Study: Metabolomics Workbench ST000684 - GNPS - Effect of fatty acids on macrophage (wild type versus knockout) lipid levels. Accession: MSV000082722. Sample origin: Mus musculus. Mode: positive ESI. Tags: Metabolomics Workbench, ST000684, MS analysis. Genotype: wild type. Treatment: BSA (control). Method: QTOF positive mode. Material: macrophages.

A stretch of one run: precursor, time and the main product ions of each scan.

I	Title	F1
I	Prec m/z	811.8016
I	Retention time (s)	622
Ion m/z,Intensity
811.7907,999
538.4915,233
537.4882,115
552.5078,114
551.5026,55
738.7139,31
566.5235,28
524.4758,24
523.4697,12
672.6660,10

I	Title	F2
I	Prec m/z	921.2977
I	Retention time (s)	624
Ion m/z,Intensity
921.3046,999
615.8986,230
616.9016,210
614.8954,152
613.8921,48
918.3635,13
632.8514,13
633.8595,12
612.8837,11
611.8743,10

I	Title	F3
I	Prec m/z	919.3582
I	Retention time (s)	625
Ion m/z,Intensity
919.3534,999
614.8940,781
613.8904,622
615.9031,258
612.8879,122
916.4161,32

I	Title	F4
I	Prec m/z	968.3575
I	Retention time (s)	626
Ion m/z,Intensity
968.3632,999
908.3439,192
69.0457,52
908.3093,39
71.0617,16
924.2728,15
924.3414,15
618.8920,12
951.9324,11
625.5055,11

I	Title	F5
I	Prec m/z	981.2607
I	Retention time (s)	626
Ion m/z,Intensity
981.2673,999
923.3085,341
921.2909,61
922.3037,58
88.1122,25
880.7319,9
922.2593,8
946.8374,7

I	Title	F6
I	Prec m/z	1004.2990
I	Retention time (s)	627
Ion m/z,Intensity
922.3029,999
1004.3052,920
919.2886,115
923.3002,22

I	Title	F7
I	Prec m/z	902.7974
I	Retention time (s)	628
Ion m/z,Intensity
603.5251,999
629.5416,665
885.7834,633
602.5198,501
628.5427,386
605.5411,292
604.5398,251
601.5187,228
552.5064,206
553.5121,188

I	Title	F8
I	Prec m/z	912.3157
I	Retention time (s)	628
Ion m/z,Intensity
912.3158,999
608.8603,243
607.8536,219
609.8673,217
610.8718,166
611.8799,125
639.5928,80
612.8867,76
877.8180,59
625.5328,31

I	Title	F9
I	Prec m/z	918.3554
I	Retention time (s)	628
Ion m/z,Intensity
918.3498,999
613.8904,790
614.8975,206
612.8855,192

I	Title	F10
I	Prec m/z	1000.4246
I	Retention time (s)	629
Ion m/z,Intensity
1000.4385,999
655.5655,459
701.6010,310
830.7221,309
919.6080,272
830.7556,268
699.5367,244
915.7221,218
918.2761,192
918.8212,190

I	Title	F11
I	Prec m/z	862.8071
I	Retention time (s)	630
Ion m/z,Intensity
563.5035,999
589.5188,954
577.5177,732
591.5360,350
575.5039,333
565.5198,299
603.5346,224
561.4875,183
551.5029,157
549.4876,123

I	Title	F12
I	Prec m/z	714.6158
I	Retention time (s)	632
Ion m/z,Intensity
369.3472,999
714.6156,445
599.5009,166
313.2763,28
147.1147,25
697.4813,23

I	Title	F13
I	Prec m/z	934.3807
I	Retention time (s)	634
Ion m/z,Intensity
934.3768,999
629.9200,437
613.8958,230
102.1277,148
917.7855,98
587.5420,56
899.7553,54
827.6595,51
883.8223,49
650.5179,44

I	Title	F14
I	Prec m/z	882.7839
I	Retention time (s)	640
Ion m/z,Intensity
625.5176,999
599.5010,127
597.4893,78
865.7743,47
609.5654,41
339.2908,37
599.5255,32
537.5303,31
608.5595,31
583.5537,29

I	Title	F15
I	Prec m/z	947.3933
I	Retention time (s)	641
Ion m/z,Intensity
947.3940,999
642.9314,170
643.9338,139
644.9384,100
612.8790,62
829.8427,55
611.8900,50
645.9433,47
853.8542,44
611.8644,41

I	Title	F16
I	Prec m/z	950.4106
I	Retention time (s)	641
Ion m/z,Intensity
950.4085,999
645.9460,446
613.8918,236
644.9399,43
646.9501,38
677.6027,32
933.8561,29
614.8964,21
612.8917,12
827.8252,10

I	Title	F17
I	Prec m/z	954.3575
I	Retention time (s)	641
Ion m/z,Intensity
954.3551,999
655.5663,871
937.8218,633
653.5500,340
681.5807,338
605.5461,290
577.5178,225
603.5371,189
869.7596,114
608.5688,106

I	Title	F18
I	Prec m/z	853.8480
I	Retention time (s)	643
Ion m/z,Intensity
580.5366,999
552.5059,800
579.5333,699
551.5024,587
780.7576,36
566.5207,32
239.2373,29
851.0781,29
608.5690,26

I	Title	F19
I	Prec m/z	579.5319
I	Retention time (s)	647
Ion m/z,Intensity
301.1416,999
579.5355,377

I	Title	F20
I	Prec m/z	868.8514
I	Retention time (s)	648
Ion m/z,Intensity
581.5417,999
580.5391,917
579.5353,317

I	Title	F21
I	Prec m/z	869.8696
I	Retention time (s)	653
Ion m/z,Intensity
581.5412,999
582.5438,837
580.5386,586
579.5339,141

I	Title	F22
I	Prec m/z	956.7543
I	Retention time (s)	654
Ion m/z,Intensity
871.7740,999
655.5641,493
939.8408,263
956.7463,215
683.5998,177
607.5657,168
579.5388,116
657.5786,104
605.5507,56
874.7863,52

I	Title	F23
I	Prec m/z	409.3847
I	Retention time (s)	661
Ion m/z,Intensity
149.0230,999
392.2876,784
409.3822,742
150.0263,475
167.0331,138
191.1790,125
280.1627,85
168.0364,66
205.1917,58
203.1801,48

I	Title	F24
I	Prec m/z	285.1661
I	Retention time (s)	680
Ion m/z,Intensity
285.1667,999
155.0308,211
226.9959,210
229.1040,119
181.0123,111
165.0034,52
201.1192,43
225.0041,27
88.1106,23
225.0488,22

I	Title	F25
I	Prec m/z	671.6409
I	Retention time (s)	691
Ion m/z,Intensity
671.6445,999
573.4846,807
551.5020,633
393.2960,62
635.1045,50
635.6031,25
123.1153,24
239.2350,20
120.9646,18

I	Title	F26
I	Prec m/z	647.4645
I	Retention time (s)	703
Ion m/z,Intensity
647.4592,999
549.4880,53
441.2938,28
347.1765,16
301.1404,10
291.1098,7
629.6112,6
591.3893,6

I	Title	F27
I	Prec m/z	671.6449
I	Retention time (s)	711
Ion m/z,Intensity
671.6447,999
573.4872,580
551.5033,463
393.2976,52
635.0997,37
123.1164,21
635.6046,21
120.9665,15
239.2365,15
415.2211,14

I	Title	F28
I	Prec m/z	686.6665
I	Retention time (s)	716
Ion m/z,Intensity
686.6651,999
391.2838,646
149.0224,225
279.1581,225
205.0846,59
167.0331,50
650.1225,23
408.3104,23
261.1479,19
123.1159,17

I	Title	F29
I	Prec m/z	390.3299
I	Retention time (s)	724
Ion m/z,Intensity
149.0226,999
167.0336,135
279.1579,88
355.2838,30
71.0867,26
113.1325,22
261.1470,20

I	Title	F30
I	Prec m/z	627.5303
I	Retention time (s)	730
Ion m/z,Intensity
627.5374,999
610.5168,273
301.1416,139
309.2376,67
341.3019,66
296.2305,58
310.2433,49
523.4670,46
237.1183,44
328.2556,44
